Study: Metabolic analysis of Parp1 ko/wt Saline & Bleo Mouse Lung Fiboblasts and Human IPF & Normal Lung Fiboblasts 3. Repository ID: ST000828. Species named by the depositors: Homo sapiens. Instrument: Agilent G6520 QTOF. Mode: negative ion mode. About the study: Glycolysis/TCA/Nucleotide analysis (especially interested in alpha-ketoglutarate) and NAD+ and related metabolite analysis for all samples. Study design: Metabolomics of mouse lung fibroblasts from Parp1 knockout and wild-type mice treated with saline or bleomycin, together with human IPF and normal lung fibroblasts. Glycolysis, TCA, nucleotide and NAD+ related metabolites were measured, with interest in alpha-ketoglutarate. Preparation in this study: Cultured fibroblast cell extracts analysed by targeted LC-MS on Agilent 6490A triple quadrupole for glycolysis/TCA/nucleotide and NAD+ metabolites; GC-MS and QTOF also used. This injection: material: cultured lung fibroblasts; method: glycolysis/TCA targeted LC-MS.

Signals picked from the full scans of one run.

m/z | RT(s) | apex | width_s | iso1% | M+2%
709.939 | 285 | 6.2e2 | 194 | - | -
1007.996 | 286 | 1.2e3 | 7 | - | -
435.085 | 286 | 7.9e2 | 16 | - | -
253.215 | 286 | 7.6e2 | 24 | - | -
305.247 | 286 | 5.1e2 | 35 | - | -
1092.142 | 286 | 5.1e2 | 8 | - | -
297.244 | 287 | 9.1e2 | 9 | - | -
293.178 | 287 | 6.1e2 | 15 | - | -
232.923 | 287 | 5.5e2 | 6 | - | -
447.130 | 288 | 5.0e2 | 21 | - | -
92.927 | 289 | 5.3e2 | 86 | - | -
199.170 | 290 | 8.1e2 | 6 | - | -
150.933 | 290 | 7.6e2 | 34 | - | -
391.017 | 290 | 7.1e2 | 26 | - | -
138.019 | 290 | 6.6e2 | 20 | - | -
417.074 | 290 | 6.1e2 | 12 | - | -
347.014 | 291 | 5.7e2 | 8 | - | -
858.977 | 291 | 5.2e2 | 56 | - | -
286.103 | 291 | 5.0e2 | 20 | - | -
271.084 | 292 | 6.4e2 | 27 | - | -
195.033 | 292 | 4.8e2 | 9 | - | -
340.991 | 293 | 6.2e2 | 15 | - | -
271.087 | 294 | 8.2e2 | 13 | - | -
999.019 | 294 | 7.3e2 | 48 | - | -
387.013 | 294 | 5.3e2 | 8 | - | -
293.180 | 294 | 4.8e2 | 10 | - | -
1022.048 | 294 | 4.7e2 | 16 | - | -
263.055 | 296 | 8.4e2 | 9 | - | -
225.078 | 296 | 6.1e2 | 34 | - | -
213.186 | 296 | 6.0e2 | 9 | - | -
299.000 | 298 | 6.6e2 | 5 | - | -
271.153 | 298 | 5.6e2 | 11 | - | -
262.064 | 299 | 5.2e2 | 18 | - | -
693.971 | 300 | 1.2e3 | 56 | - | -
142.021 | 300 | 5.9e2 | 19 | - | -
989.016 | 300 | 5.9e2 | 21 | - | -
303.233 | 300 | 4.9e2 | 39 | - | -
305.019 | 301 | 8.5e2 | 13 | - | -
897.024 | 301 | 6.6e2 | 9 | - | -
152.933 | 301 | 5.8e2 | 4 | - | -
263.053 | 302 | 8.3e2 | 24 | - | -
183.002 | 302 | 5.8e2 | 15 | - | -
443.142 | 302 | 4.7e2 | 8 | - | -
994.017 | 303 | 7.2e2 | 7 | - | -
194.907 | 303 | 6.2e2 | 29 | - | -
150.933 | 303 | 6.1e2 | 13 | - | -
365.030 | 303 | 5.3e2 | 6 | - | -
253.218 | 305 | 9.8e2 | 21 | - | -
271.089 | 305 | 5.4e2 | 7 | - | -
984.978 | 305 | 5.2e2 | 11 | - | -
174.955 | 305 | 4.9e2 | 15 | - | -
417.073 | 306 | 8.6e2 | 27 | - | -
299.258 | 306 | 6.6e2 | 18 | - | -
177.041 | 306 | 6.6e2 | 17 | - | -
345.010 | 306 | 5.4e2 | 7 | - | -
345.093 | 306 | 5.1e2 | 5 | - | -
171.102 | 308 | 9.8e2 | 65 | - | -
274.050 | 308 | 6.7e2 | 22 | - | -
884.008 | 308 | 6.1e2 | 34 | - | -
183.006 | 308 | 5.5e2 | 5 | - | -
330.917 | 309 | 1.1e3 | 71 | - | -
299.003 | 309 | 8.5e2 | 31 | - | -
305.245 | 309 | 6.4e2 | 16 | - | -
271.157 | 309 | 5.2e2 | 8 | - | -
158.126 | 310 | 8.3e2 | 6 | - | -
150.931 | 310 | 7.3e2 | 18 | - | -
286.911 | 310 | 6.6e2 | 25 | - | -
423.088 | 310 | 5.1e2 | 13 | - | -
176.988 | 311 | 1.1e3 | 34 | - | -
286.100 | 312 | 6.2e2 | 18 | - | -
1005.012 | 312 | 5.5e2 | 36 | - | -
121.034 | 313 | 1.1e3 | 20 | - | -
232.924 | 313 | 9.6e2 | 8 | - | -
449.097 | 313 | 5.4e2 | 46 | - | -
303.229 | 313 | 5.2e2 | 10 | - | -
299.254 | 314 | 5.0e2 | 6 | - | -
347.009 | 315 | 6.3e2 | 15 | - | -
271.088 | 315 | 5.8e2 | 11 | - | -
968.990 | 315 | 5.6e2 | 7 | - | -
391.015 | 315 | 5.3e2 | 11 | - | -
332.915 | 316 | 5.4e2 | 38 | - | -
882.018 | 316 | 4.7e2 | 37 | - | -
715.976 | 318 | 7.1e2 | 13 | - | -
235.181 | 319 | 9.3e2 | 89 | - | -
183.004 | 319 | 6.9e2 | 13 | - | -
211.131 | 319 | 5.9e2 | 25 | - | -
380.990 | 319 | 5.3e2 | 14 | - | -
340.988 | 319 | 5.0e2 | 6 | - | -
994.026 | 320 | 8.7e2 | 44 | - | -
796.022 | 320 | 8.4e2 | 33 | - | -
422.989 | 320 | 5.8e2 | 11 | - | -
999.007 | 321 | 5.2e2 | 8 | - | -
116.971 | 322 | 1.2e3 | 73 | - | -
223.019 | 322 | 7.2e2 | 9 | - | -
390.819 | 322 | 5.3e2 | 16 | - | -
181.003 | 322 | 5.3e2 | 7 | - | -
345.085 | 322 | 4.8e2 | 6 | - | -
250.038 | 322 | 4.7e2 | 10 | - | -
249.974 | 323 | 6.9e2 | 35 | - | -
347.011 | 324 | 6.5e2 | 6 | - | -
1036.067 | 324 | 6.1e2 | 86 | - | -
313.045 | 324 | 5.2e2 | 7 | - | -
259.921 | 324 | 4.9e2 | 17 | - | -
286.100 | 324 | 4.9e2 | 10 | - | -
116.969 | 325 | 1.0e3 | 8 | - | -
177.038 | 325 | 8.8e2 | 24 | - | -
265.147 | 325 | 5.6e2 | 20 | - | -
325.019 | 326 | 5.6e2 | 12 | - | -
257.923 | 327 | 5.6e2 | 33 | - | -
151.048 | 327 | 5.6e2 | 14 | - | -
276.927 | 327 | 5.2e2 | 9 | - | -
305.017 | 328 | 1.0e3 | 34 | - | -
293.177 | 328 | 9.5e2 | 11 | - | -
347.006 | 328 | 7.8e2 | 26 | - | -
113.021 | 328 | 6.9e2 | 27 | - | -
1010.020 | 329 | 5.6e2 | 36 | - | -
271.087 | 330 | 6.2e2 | 10 | - | -
118.968 | 330 | 5.6e2 | 6 | - | -
150.042 | 330 | 4.9e2 | 15 | - | -
185.151 | 331 | 5.7e2 | 16 | - | -
332.919 | 331 | 5.5e2 | 5 | - | -
1006.971 | 331 | 5.1e2 | 32 | - | -
312.905 | 332 | 6.6e2 | 30 | - | -
984.988 | 332 | 5.8e2 | 17 | - | -
269.247 | 333 | 8.8e2 | 10 | - | -
194.908 | 333 | 6.7e2 | 15 | - | -
345.088 | 335 | 5.6e2 | 23 | - | -
130.990 | 335 | 5.4e2 | 9 | - | -
263.049 | 337 | 8.7e2 | 31 | - | -
227.202 | 338 | 1.2e3 | 14 | - | -
435.083 | 338 | 1.0e3 | 87 | - | -
150.934 | 338 | 6.1e2 | 21 | - | -
345.007 | 338 | 4.8e2 | 5 | - | -
187.097 | 338 | 4.7e2 | 18 | - | -
262.061 | 339 | 6.6e2 | 17 | - | -
884.002 | 340 | 7.0e2 | 16 | - | -
242.177 | 340 | 5.3e2 | 5 | - | -
256.991 | 340 | 4.7e2 | 21 | - | -
469.940 | 341 | 4.8e2 | 13 | - | -
113.020 | 342 | 5.4e2 | 9 | - | -
271.154 | 342 | 5.0e2 | 12 | - | -
180.994 | 343 | 5.6e2 | 7 | - | -
314.906 | 343 | 5.1e2 | 10 | - | -
263.054 | 344 | 1.1e3 | 33 | - | -
299.002 | 344 | 6.9e2 | 15 | - | -
134.046 | 344 | 6.8e2 | 52 | - | -
174.992 | 344 | 6.7e2 | 17 | - | -
286.912 | 344 | 6.6e2 | 10 | - | -
197.059 | 344 | 4.9e2 | 10 | - | -
449.101 | 344 | 4.8e2 | 10 | - | -
293.178 | 345 | 8.3e2 | 15 | - | -
194.903 | 345 | 6.0e2 | 9 | - | -
174.955 | 346 | 5.0e2 | 13 | - | -
232.924 | 347 | 1.2e3 | 30 | - | -
246.050 | 347 | 5.8e2 | 7 | - | -
984.998 | 347 | 5.4e2 | 8 | - | -
312.906 | 348 | 8.2e2 | 37 | - | -
262.062 | 348 | 6.6e2 | 28 | - | -
380.993 | 348 | 6.0e2 | 27 | - | -
1080.000 | 348 | 6.0e2 | 17 | - | -
257.926 | 348 | 4.9e2 | 14 | - | -
269.247 | 349 | 7.8e2 | 13 | - | -
1176.233 | 349 | 7.1e2 | 178 | - | -
1005.008 | 349 | 5.1e2 | 37 | - | -
136.890 | 350 | 6.9e2 | 18 | - | -
968.989 | 350 | 6.2e2 | 8 | - | -
174.988 | 351 | 7.5e2 | 11 | - | -
984.982 | 351 | 5.2e2 | 24 | - | -
152.933 | 351 | 5.1e2 | 40 | - | -
449.092 | 351 | 4.9e2 | 6 | - | -
332.918 | 352 | 5.9e2 | 19 | - | -
250.041 | 352 | 5.9e2 | 6 | - | -
116.071 | 352 | 5.8e2 | 6 | - | -
274.052 | 352 | 5.4e2 | 8 | - | -
130.992 | 352 | 5.1e2 | 10 | - | -
352.857 | 352 | 4.7e2 | 15 | - | -
211.064 | 353 | 6.7e2 | 13 | - | -
194.907 | 353 | 5.5e2 | 9 | - | -
225.079 | 354 | 8.5e2 | 11 | - | -
365.029 | 354 | 5.3e2 | 6 | - | -
325.017 | 354 | 4.8e2 | 24 | - | -
242.174 | 356 | 5.2e2 | 25 | - | -
183.006 | 357 | 7.1e2 | 8 | - | -
828.987 | 357 | 5.9e2 | 44 | - | -
150.936 | 357 | 5.0e2 | 13 | - | -
968.998 | 358 | 9.2e2 | 137 | - | -
171.099 | 358 | 8.4e2 | 14 | - | -
271.084 | 358 | 7.7e2 | 64 | - | -
340.995 | 358 | 5.0e2 | 9 | - | -
232.924 | 359 | 9.4e2 | 76 | - | -
312.910 | 359 | 5.0e2 | 14 | - | -
223.019 | 360 | 7.2e2 | 12 | - | -
469.942 | 360 | 5.5e2 | 15 | - | -
211.063 | 362 | 7.5e2 | 28 | - | -
286.103 | 362 | 7.3e2 | 18 | - | -
796.022 | 363 | 8.4e2 | 14 | - | -
151.047 | 363 | 4.9e2 | 21 | - | -
298.996 | 364 | 7.7e2 | 5 | - | -
129.093 | 365 | 7.8e2 | 6 | - | -
130.087 | 367 | 6.4e2 | 33 | - | -
249.971 | 367 | 6.0e2 | 12 | - | -
1036.056 | 367 | 5.1e2 | 4 | - | -
1080.011 | 367 | 5.0e2 | 29 | - | -
194.906 | 368 | 7.7e2 | 17 | - | -
1001.916 | 369 | 5.1e2 | 8 | - | -
152.935 | 369 | 4.9e2 | 8 | - | -
960.974 | 369 | 4.8e2 | 14 | - | -
130.085 | 370 | 8.2e2 | 7 | - | -
884.009 | 370 | 6.5e2 | 27 | - | -
177.039 | 370 | 5.5e2 | 12 | - | -
1015.986 | 370 | 4.9e2 | 47 | - | -
387.020 | 371 | 7.2e2 | 6 | - | -
183.003 | 371 | 6.9e2 | 34 | - | -
365.027 | 371 | 5.3e2 | 34 | - | -
1010.023 | 371 | 5.0e2 | 48 | - | -
305.018 | 372 | 9.8e2 | 27 | - | -
345.083 | 372 | 4.7e2 | 11 | - | -
380.985 | 373 | 6.2e2 | 12 | - | -
136.890 | 373 | 5.7e2 | 8 | - | -
276.932 | 374 | 6.7e2 | 25 | - | -
347.010 | 374 | 5.6e2 | 12 | - | -
241.074 | 374 | 5.2e2 | 19 | - | -
286.911 | 375 | 8.6e2 | 17 | - | -
603.958 | 375 | 7.3e2 | 89 | - | -
113.021 | 375 | 5.7e2 | 68 | - | -
305.247 | 375 | 5.6e2 | 73 | - | -
271.154 | 375 | 4.9e2 | 18 | - | -
330.918 | 376 | 1.1e3 | 31 | - | -
225.078 | 377 | 6.4e2 | 14 | - | -
116.072 | 378 | 6.8e2 | 19 | - | -
130.088 | 378 | 6.3e2 | 13 | - | -
225.076 | 380 | 7.2e2 | 10 | - | -
1034.992 | 380 | 6.5e2 | 80 | - | -
257.924 | 380 | 4.8e2 | 25 | - | -
715.972 | 381 | 9.1e2 | 41 | - | -
274.051 | 381 | 8.8e2 | 67 | - | -
469.944 | 381 | 5.5e2 | 20 | - | -
345.085 | 381 | 5.3e2 | 9 | - | -
263.050 | 382 | 1.1e3 | 8 | - | -
174.986 | 382 | 8.0e2 | 9 | - | -
152.932 | 382 | 6.3e2 | 17 | - | -
150.934 | 382 | 6.0e2 | 15 | - | -
177.042 | 385 | 7.1e2 | 4 | - | -
235.179 | 386 | 7.7e2 | 12 | - | -
242.178 | 386 | 5.9e2 | 9 | - | -
250.038 | 386 | 5.3e2 | 30 | - | -
195.026 | 386 | 5.1e2 | 9 | - | -
325.017 | 387 | 5.6e2 | 7 | - | -
171.101 | 388 | 9.9e2 | 32 | - | -
435.082 | 388 | 9.9e2 | 34 | - | -
884.004 | 388 | 8.2e2 | 123 | - | -
185.151 | 388 | 6.0e2 | 14 | - | -
593.977 | 388 | 6.0e2 | 74 | - | -
305.019 | 389 | 1.1e3 | 22 | - | -
286.100 | 389 | 5.2e2 | 22 | - | -
1005.010 | 389 | 5.1e2 | 23 | - | -
158.125 | 390 | 7.7e2 | 39 | - | -
246.045 | 390 | 5.8e2 | 9 | - | -
181.000 | 390 | 5.0e2 | 10 | - | -
271.159 | 390 | 4.8e2 | 11 | - | -
223.021 | 391 | 7.8e2 | 71 | - | -
999.015 | 391 | 7.0e2 | 59 | - | -
828.992 | 391 | 6.8e2 | 11 | - | -
387.015 | 391 | 6.8e2 | 22 | - | -
345.088 | 391 | 6.4e2 | 6 | - | -
121.033 | 392 | 9.5e2 | 10 | - | -
330.921 | 392 | 9.3e2 | 10 | - | -
177.038 | 392 | 6.5e2 | 19 | - | -
709.941 | 392 | 6.0e2 | 42 | - | -
481.959 | 392 | 5.6e2 | 39 | - | -
173.955 | 393 | 5.3e2 | 6 | - | -
242.175 | 393 | 5.0e2 | 16 | - | -
174.991 | 395 | 8.1e2 | 41 | - | -
279.231 | 395 | 5.3e2 | 16 | - | -
142.019 | 395 | 5.3e2 | 61 | - | -
194.905 | 396 | 8.3e2 | 29 | - | -
183.005 | 396 | 6.4e2 | 36 | - | -
152.935 | 396 | 6.0e2 | 25 | - | -
174.955 | 396 | 5.4e2 | 11 | - | -
1022.052 | 396 | 5.1e2 | 27 | - | -
263.053 | 397 | 1.1e3 | 9 | - | -
136.891 | 397 | 7.4e2 | 32 | - | -
187.097 | 397 | 5.5e2 | 11 | - | -
199.167 | 397 | 5.1e2 | 10 | - | -
150.936 | 398 | 4.7e2 | 12 | - | -
1010.024 | 401 | 4.9e2 | 37 | - | -
909.055 | 401 | 4.9e2 | 27 | - | -
235.180 | 402 | 9.7e2 | 23 | - | -
312.906 | 402 | 8.9e2 | 21 | - | -
357.931 | 402 | 8.0e2 | 45 | - | -
249.974 | 402 | 6.8e2 | 50 | - | -
250.043 | 402 | 5.8e2 | 12 | - | -
253.217 | 403 | 8.9e2 | 32 | - | -
271.086 | 403 | 5.8e2 | 14 | - | -
271.158 | 403 | 5.7e2 | 11 | - | -
286.906 | 404 | 5.6e2 | 7 | - | -
121.032 | 406 | 1.1e3 | 28 | - | -
417.074 | 406 | 5.7e2 | 14 | - | -
150.933 | 406 | 5.3e2 | 10 | - | -
330.917 | 407 | 1.1e3 | 22 | - | -
299.002 | 407 | 7.7e2 | 21 | - | -
828.986 | 407 | 7.3e2 | 24 | - | -
250.039 | 407 | 6.1e2 | 53 | - | -
181.005 | 407 | 5.8e2 | 17 | - | -
449.095 | 408 | 5.5e2 | 49 | - | -
185.153 | 408 | 4.9e2 | 16 | - | -
265.146 | 408 | 4.9e2 | 25 | - | -
469.944 | 409 | 5.5e2 | 26 | - | -
1008.007 | 411 | 1.2e3 | 136 | - | -
435.078 | 411 | 9.9e2 | 25 | - | -
417.069 | 412 | 6.5e2 | 9 | - | -
195.031 | 412 | 5.6e2 | 11 | - | -
177.040 | 416 | 7.3e2 | 15 | - | -
858.976 | 417 | 5.7e2 | 60 | - | -
340.992 | 417 | 5.4e2 | 10 | - | -
340.999 | 418 | 4.8e2 | 10 | - | -
253.217 | 419 | 9.8e2 | 60 | - | -
138.021 | 419 | 8.0e2 | 12 | - | -
347.007 | 419 | 7.0e2 | 21 | - | -
183.004 | 420 | 8.0e2 | 6 | - | -
1046.005 | 421 | 8.6e2 | 59 | - | -
271.086 | 421 | 8.5e2 | 5 | - | -
999.023 | 421 | 7.5e2 | 26 | - | -
201.035 | 421 | 6.3e2 | 11 | - | -
1090.023 | 421 | 5.7e2 | 7 | - | -
868.001 | 421 | 4.9e2 | 9 | - | -
116.972 | 422 | 1.2e3 | 31 | - | -
345.087 | 422 | 5.3e2 | 28 | - | -
209.069 | 423 | 7.3e2 | 10 | - | -
299.002 | 423 | 7.1e2 | 7 | - | -
257.924 | 423 | 5.5e2 | 29 | - | -
1005.010 | 423 | 5.3e2 | 28 | - | -
388.817 | 423 | 5.3e2 | 35 | - | -
312.907 | 424 | 8.4e2 | 45 | - | -
199.169 | 425 | 9.6e2 | 36 | - | -
332.913 | 425 | 5.4e2 | 24 | - | -
113.020 | 426 | 5.9e2 | 41 | - | -
257.928 | 426 | 5.2e2 | 8 | - | -
417.072 | 426 | 7.7e2 | 21 | - | -
1006.971 | 426 | 4.7e2 | 9 | - | -
345.010 | 427 | 6.2e2 | 17 | - | -
116.073 | 427 | 5.6e2 | 13 | - | -
365.025 | 427 | 5.0e2 | 10 | - | -
982.302 | 428 | 6.0e2 | 7 | - | -
271.155 | 429 | 5.8e2 | 16 | - | -
269.248 | 430 | 6.4e2 | 21 | - | -
1006.985 | 430 | 5.4e2 | 8 | - | -
187.094 | 430 | 5.2e2 | 12 | - | -
177.043 | 431 | 8.8e2 | 18 | - | -
999.013 | 431 | 8.0e2 | 44 | - | -
299.001 | 431 | 7.7e2 | 14 | - | -
183.006 | 431 | 5.8e2 | 4 | - | -
481.962 | 431 | 5.7e2 | 22 | - | -
1010.015 | 431 | 5.6e2 | 25 | - | -
94.924 | 431 | 5.3e2 | 38 | - | -
152.931 | 431 | 5.2e2 | 21 | - | -
115.040 | 431 | 4.9e2 | 15 | - | -
1040.317 | 432 | 8.2e2 | 11 | - | -
858.973 | 432 | 7.5e2 | 5 | - | -
314.904 | 432 | 5.1e2 | 54 | - | -
271.082 | 433 | 5.8e2 | 10 | - | -
232.926 | 434 | 1.2e3 | 8 | - | -
263.052 | 434 | 1.1e3 | 25 | - | -
174.953 | 434 | 6.7e2 | 11 | - | -
286.103 | 434 | 4.7e2 | 29 | - | -
187.099 | 434 | 4.7e2 | 7 | - | -
232.922 | 435 | 1.0e3 | 14 | - | -
136.891 | 435 | 6.6e2 | 44 | - | -
435.083 | 436 | 8.7e2 | 18 | - | -
130.087 | 436 | 6.2e2 | 27 | - | -
603.957 | 437 | 8.9e2 | 55 | - | -
249.974 | 437 | 6.2e2 | 25 | - | -
1010.025 | 438 | 6.3e2 | 30 | - | -
249.155 | 438 | 5.5e2 | 16 | - | -
211.063 | 438 | 5.4e2 | 16 | - | -
757.977 | 439 | 7.1e2 | 90 | - | -
316.062 | 439 | 4.8e2 | 20 | - | -
176.987 | 440 | 9.7e2 | 54 | - | -
138.018 | 440 | 6.9e2 | 39 | - | -
271.085 | 440 | 6.3e2 | 16 | - | -
305.246 | 440 | 4.9e2 | 52 | - | -
265.151 | 440 | 4.7e2 | 11 | - | -
311.170 | 441 | 5.2e2 | 24 | - | -
234.003 | 441 | 5.2e2 | 12 | - | -
174.989 | 443 | 8.5e2 | 17 | - | -
116.070 | 445 | 5.3e2 | 8 | - | -
194.906 | 447 | 8.4e2 | 43 | - | -
417.071 | 447 | 6.8e2 | 20 | - | -
347.010 | 447 | 6.6e2 | 36 | - | -
388.826 | 447 | 4.8e2 | 11 | - | -
209.067 | 448 | 1.0e3 | 49 | - | -
968.988 | 448 | 7.4e2 | 11 | - | -
1036.071 | 448 | 6.5e2 | 68 | - | -
271.156 | 448 | 4.9e2 | 24 | - | -
380.992 | 448 | 4.8e2 | 19 | - | -
223.025 | 449 | 7.4e2 | 7 | - | -
1006.975 | 449 | 6.5e2 | 23 | - | -
340.995 | 450 | 7.4e2 | 14 | - | -
242.176 | 451 | 6.5e2 | 7 | - | -
263.051 | 452 | 1.2e3 | 34 | - | -
